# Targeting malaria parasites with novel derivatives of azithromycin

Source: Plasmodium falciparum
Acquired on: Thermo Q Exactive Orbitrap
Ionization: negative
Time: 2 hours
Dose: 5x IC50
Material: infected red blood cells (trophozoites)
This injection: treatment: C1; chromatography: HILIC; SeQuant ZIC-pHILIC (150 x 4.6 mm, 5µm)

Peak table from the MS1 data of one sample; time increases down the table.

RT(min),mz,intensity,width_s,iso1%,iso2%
11.67,655.290,5.3e4,11,-,-
11.67,972.681,4.8e4,12,-,-
11.67,917.722,4.4e4,15,-,-
11.67,798.797,3.9e4,7,-,-
11.67,124.002,3.8e4,7,-,-
11.67,774.750,3.6e4,17,-,-
11.68,1037.158,4.5e4,10,-,-
11.68,992.687,4.2e4,12,-,-
11.68,1099.658,3.7e4,16,-,-
11.70,401.370,2.0e5,131,-,-
11.70,303.909,1.0e5,6,-,-
11.70,420.878,6.9e4,17,-,-
11.70,904.764,4.6e4,7,-,-
11.70,379.889,3.1e4,26,-,-
11.72,515.851,1.0e5,72,-,-
11.72,694.808,9.9e4,43,-,-
11.72,895.368,7.6e4,26,-,-
11.72,560.317,6.2e4,5,77,-
11.72,504.861,5.8e4,7,-,-
11.72,683.773,5.7e4,9,-,-
11.72,661.451,5.5e4,14,-,-
11.72,101.061,3.5e4,10,-,-
11.72,238.109,3.2e4,14,-,-
11.73,707.770,1.1e5,56,-,-
11.73,344.878,5.6e4,8,-,-
11.73,122.958,4.6e4,10,-,-
11.75,122.977,4.1e4,24,-,-
11.75,688.137,3.6e4,6,-,-
11.75,767.746,3.4e4,8,-,-
11.75,269.249,3.4e4,19,-,-
11.76,91.639,5.9e4,76,-,-
11.76,633.298,5.1e4,21,-,-
11.76,909.710,3.8e4,15,-,-
11.76,391.286,3.4e4,9,-,-
11.80,919.699,7.1e4,4,-,-
11.80,188.972,4.4e4,8,-,-
11.80,895.744,4.3e4,12,-,-
11.80,1056.651,3.8e4,8,-,-
11.81,758.779,1.1e5,21,-,-
11.81,641.825,6.5e4,30,-,-
11.81,820.780,4.2e4,4,-,-
11.81,212.076,3.1e4,5,-,-
11.83,199.171,5.0e4,30,-,-
11.83,878.712,3.3e4,11,-,-
11.84,175.073,9.2e4,22,-,-
11.84,845.228,6.8e4,15,-,-
11.84,100.972,6.5e4,4,-,-
11.84,100.979,4.8e4,25,-,-
11.84,126.905,4.5e4,17,-,-
11.84,739.431,3.8e4,12,-,-
11.84,129.092,3.6e4,5,-,-
11.84,792.746,3.2e4,12,-,-
11.86,652.816,7.7e4,14,-,-
11.86,1071.972,5.8e4,9,-,-
11.86,789.781,4.5e4,14,-,-
11.86,417.976,3.5e4,12,-,-
11.86,390.379,3.4e4,16,-,-
11.86,711.434,3.2e4,9,-,-
11.86,527.838,3.1e4,10,-,-
11.88,864.734,8.9e4,21,-,-
11.88,886.726,8.7e4,24,-,-
11.88,747.791,6.8e4,27,-,-
11.88,652.791,6.0e4,12,-,-
11.88,906.738,5.8e4,13,-,-
11.88,103.015,4.7e4,7,-,-
11.88,381.204,3.5e4,11,-,-
11.89,736.799,8.6e4,16,-,-
11.89,100.975,8.3e4,7,-,-
11.89,739.262,5.9e4,31,-,-
11.89,648.119,5.0e4,11,-,-
11.89,122.953,4.8e4,9,-,-
11.89,451.878,4.4e4,5,-,-
11.89,128.072,4.0e4,7,-,-
11.89,716.133,3.5e4,9,-,-
11.91,225.100,1.6e5,18,-,-
11.91,710.119,4.6e4,16,-,-
11.91,932.695,4.5e4,7,-,-
11.91,149.046,3.6e4,8,-,-
11.92,580.315,7.1e4,16,-,-
11.92,730.783,5.2e4,6,-,-
11.92,723.457,4.4e4,9,-,-
11.92,451.305,3.6e4,20,-,-
11.94,453.851,1.8e5,127,-,-
11.94,115.077,4.4e4,20,-,-
11.94,1037.656,3.9e4,21,-,-
11.94,140.984,3.7e4,5,-,-
11.94,213.115,3.2e4,7,-,-
11.97,211.084,7.2e4,26,-,-
11.97,686.280,4.8e4,22,96,-
11.97,739.761,4.1e4,13,-,-
11.97,286.189,3.4e4,21,-,-
11.97,977.749,3.3e4,7,-,-
11.99,1015.676,3.7e4,23,-,-
11.99,745.437,3.6e4,7,-,-
11.99,944.023,3.3e4,15,-,-
11.99,682.124,3.0e4,6,-,-
12.00,115.004,5.3e4,10,-,-
12.00,725.806,4.9e4,16,-,-
12.02,864.726,6.9e4,53,-,-
12.02,817.398,3.2e4,7,-,-
12.02,882.780,3.1e4,4,-,-
12.04,150.042,7.0e4,15,-,-
12.04,188.957,3.3e4,5,-,-
12.04,948.727,3.3e4,21,-,-
12.05,245.115,9.6e4,19,-,-
12.05,772.746,5.0e4,9,-,-
12.05,702.792,4.7e4,8,-,-
12.07,246.110,6.6e4,22,-,-
12.07,862.773,4.9e4,14,-,-
12.07,683.770,3.5e4,7,-,-
12.07,809.789,3.2e4,12,-,-
12.09,100.998,5.0e4,9,-,-
12.09,100.994,4.2e4,23,-,-
12.09,527.337,3.1e4,13,-,-
12.10,547.828,3.6e4,8,-,-
12.12,970.686,8.1e4,56,-,-
12.12,156.064,5.0e4,7,-,-
12.13,200.054,5.3e4,12,-,-
12.13,119.050,4.9e4,4,-,-
12.13,838.058,4.7e4,9,-,-
12.13,325.904,4.6e4,4,-,-
12.15,548.826,4.1e4,16,-,-
12.15,840.788,3.5e4,6,-,-
12.17,258.183,1.5e5,27,17,-
12.17,845.228,4.6e4,8,-,-
12.17,432.370,3.2e4,18,-,-
12.18,652.792,8.5e4,49,-,-
12.18,177.041,7.1e4,18,-,-
12.18,420.878,5.6e4,28,-,-
12.18,1116.638,4.6e4,31,-,-
12.18,485.854,4.4e4,14,-,-
12.18,1089.635,3.8e4,26,-,-
12.20,227.202,4.0e4,17,-,-
12.20,732.428,3.1e4,12,-,-
12.21,633.298,4.5e4,12,-,-
12.21,323.906,3.2e4,8,-,-
12.23,251.115,1.1e5,15,-,-
12.23,798.800,4.6e4,5,-,-
12.23,842.764,4.2e4,8,-,-
12.23,655.290,3.3e4,6,-,-
12.25,145.062,7.1e4,15,-,-
12.25,792.744,4.9e4,11,-,-
12.25,221.155,3.8e4,5,-,-
12.26,928.716,3.7e4,15,-,-
12.26,951.192,3.5e4,10,-,-
12.26,187.109,3.1e4,7,-,-
12.28,727.781,4.2e4,23,-,-
12.30,672.826,3.7e4,20,-,-
12.30,90.971,3.3e4,15,-,-
12.31,114.056,2.1e5,15,13,-
12.31,216.099,8.8e4,14,-,-
12.33,739.257,4.9e4,4,-,-
12.33,853.752,3.8e4,10,-,-
12.33,909.711,3.2e4,10,-,-
12.33,375.870,3.1e4,10,-,-
12.34,100.974,5.0e4,17,-,-
12.34,154.049,4.9e4,10,-,-
12.34,738.113,3.9e4,9,-,-
12.34,537.914,3.7e4,5,-,-
12.36,241.095,6.9e4,16,-,-
12.36,641.824,6.4e4,16,-,-
12.38,820.782,5.0e4,12,-,-
12.38,724.775,3.6e4,5,-,-
12.39,768.734,5.0e4,7,-,-
12.39,198.039,4.9e4,15,-,-
12.39,390.378,4.0e4,12,38,-
12.41,588.841,3.7e4,10,-,-
12.41,193.051,3.6e4,7,-,-
12.41,966.010,3.0e4,7,-,-
12.42,614.801,4.8e4,21,-,-
12.44,758.768,5.9e4,54,-,-
12.44,100.999,3.9e4,11,-,-
12.46,116.929,1.8e5,172,-,-
12.46,442.195,4.2e4,14,-,-
12.46,683.770,4.0e4,13,-,-
12.46,992.689,3.8e4,6,-,-
12.46,725.808,3.5e4,14,-,-
12.46,735.752,3.5e4,17,-,-
12.46,841.719,3.2e4,10,-,-
12.47,526.833,1.2e5,6,-,-
12.47,652.814,5.2e4,10,-,-
12.47,580.815,4.0e4,10,-,-
12.47,173.082,3.4e4,9,-,-
12.49,609.790,4.4e4,6,-,-
12.49,825.227,3.8e4,14,-,-
12.49,860.045,3.5e4,9,-,-
12.50,683.818,6.2e4,42,-,-
12.50,420.878,4.9e4,36,-,-
12.50,789.784,4.2e4,16,-,-
12.52,746.753,4.6e4,22,-,-
12.52,738.110,3.2e4,10,-,-
12.54,526.837,1.3e5,30,10,-
12.54,389.168,5.1e4,9,-,-
12.54,560.317,5.0e4,29,-,-
12.54,137.036,3.1e4,13,-,-
12.55,287.053,5.2e4,11,-,-
12.55,648.118,4.3e4,9,-,-
12.57,135.030,2.0e5,17,-,-
12.57,94.981,1.9e5,111,-,-
12.57,470.839,4.6e4,17,-,-
